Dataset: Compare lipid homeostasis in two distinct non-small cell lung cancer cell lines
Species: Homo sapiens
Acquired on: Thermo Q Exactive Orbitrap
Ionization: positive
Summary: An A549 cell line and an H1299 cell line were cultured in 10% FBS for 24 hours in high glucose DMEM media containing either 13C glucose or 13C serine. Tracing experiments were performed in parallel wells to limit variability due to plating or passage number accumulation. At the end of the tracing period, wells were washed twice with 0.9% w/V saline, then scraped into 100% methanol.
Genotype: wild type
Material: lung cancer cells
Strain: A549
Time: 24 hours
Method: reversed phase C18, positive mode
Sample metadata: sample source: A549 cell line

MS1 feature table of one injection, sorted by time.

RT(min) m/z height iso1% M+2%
12.38 729.6160 3.8e6 - -
12.40 726.5424 2.1e7 51 27
12.40 836.6158 1.8e7 59 36
12.40 839.6243 1.0e7 61 66
12.40 794.5703 8.5e6 51 -
12.40 723.5993 7.3e6 - -
12.40 729.5525 6.4e6 40 31
12.40 748.5246 6.2e6 39 -
12.40 738.6236 5.8e6 46 11
12.40 785.6383 4.7e6 - -
12.40 858.5974 4.1e6 59 -
12.41 774.6005 4.5e7 46 25
12.41 777.6103 4.0e7 47 35
12.41 732.5533 1.3e7 48 27
12.41 796.5806 1.2e7 73 34
12.41 799.5909 1.1e7 38 29
12.41 735.5633 8.1e6 51 -
12.41 787.6438 5.5e6 47 77
12.41 783.6319 4.1e6 - -
12.41 786.6395 3.9e6 - -
12.41 737.5713 3.8e6 - -
12.41 784.6343 3.6e6 - -
12.44 705.5526 3.1e7 40 21
12.44 817.6325 1.1e7 43 -
12.44 713.5797 7.9e6 57 95
12.44 711.5727 6.9e6 69 -
12.45 702.5428 1.2e8 43 14
12.45 744.5895 5.5e7 50 -
12.45 724.5246 3.0e7 47 -
12.45 766.5717 1.3e7 53 -
12.45 746.5077 4.8e6 45 -
12.45 717.5936 4.3e6 30 -
12.45 709.5666 3.9e6 - -
12.45 710.5697 3.7e6 - -
12.52 764.6397 1.3e7 52 14
12.52 755.6353 7.2e6 75 -
12.52 753.6287 4.6e6 - -
12.52 754.6315 4.1e6 - -
12.54 746.6052 6.8e7 47 16
12.54 749.6153 3.3e7 44 21
12.54 768.5862 1.6e7 45 -
12.54 759.6424 1.2e7 43 -
12.54 757.6418 9.2e6 55 -
12.54 761.6537 5.8e6 44 45
12.55 800.6156 1.3e7 53 31
12.55 803.6253 1.1e7 46 40
12.55 684.2022 8.1e6 65 44
12.55 792.5510 3.5e6 - -
12.55 822.5976 3.5e6 48 -
12.56 776.5579 3.2e7 - -
12.56 779.5671 1.9e7 42 -
12.56 798.5400 1.0e7 43 17
12.56 731.5681 8.1e6 34 -
12.56 781.5797 6.8e6 - -
12.56 801.5509 6.2e6 40 -
12.56 819.6398 3.7e6 - -
12.56 823.6526 3.7e6 76 100
12.58 728.5584 2.6e7 45 17
12.58 770.6040 8.4e6 73 29
12.58 750.5414 7.8e6 44 -
12.59 794.5677 6.1e6 - -
12.60 720.5533 3.7e6 47 20
12.62 787.5917 9.1e6 - -
12.62 797.6220 6.5e6 53 -
12.62 784.5812 6.4e6 - -
12.62 796.6195 6.1e6 - -
12.62 799.6313 5.2e6 - -
12.63 765.6087 3.8e7 51 48
12.63 762.5995 2.9e7 66 37
12.63 773.6351 2.0e7 79 110
12.63 777.6495 1.8e7 52 67
12.63 771.6323 1.3e7 - -
12.63 769.6211 1.0e7 71 -
12.63 781.6634 9.4e6 52 80
12.63 785.6787 4.3e6 61 102
12.64 752.5587 1.7e8 48 17
12.64 755.5684 8.4e7 44 34
12.64 774.5402 4.2e7 48 -
12.64 777.5541 2.2e7 40 -
12.66 663.4531 1.5e8 46 11
12.66 685.4349 1.6e7 43 10
12.66 794.6049 1.2e7 57 -
12.66 796.5222 5.4e6 51 -
12.66 722.5015 5.4e6 45 -
12.67 772.6256 1.9e7 - -
12.70 843.6485 3.9e6 47 42
12.71 770.5687 3.0e7 - -
12.71 792.5520 6.9e6 54 -
12.72 785.6513 9.2e6 53 33
12.75 749.5786 7.4e7 45 39
12.75 771.5659 1.8e7 42 35
12.75 759.6138 1.4e7 63 86
12.75 757.6059 1.0e7 - -
12.75 605.5492 7.9e6 46 25
12.75 754.5956 6.8e6 - -
12.75 763.6257 5.9e6 42 -
12.75 718.2939 4.6e6 37 15
12.75 608.5592 3.8e6 47 -
12.75 783.5991 3.5e6 26 -
12.76 697.3646 4.0e8 34 8
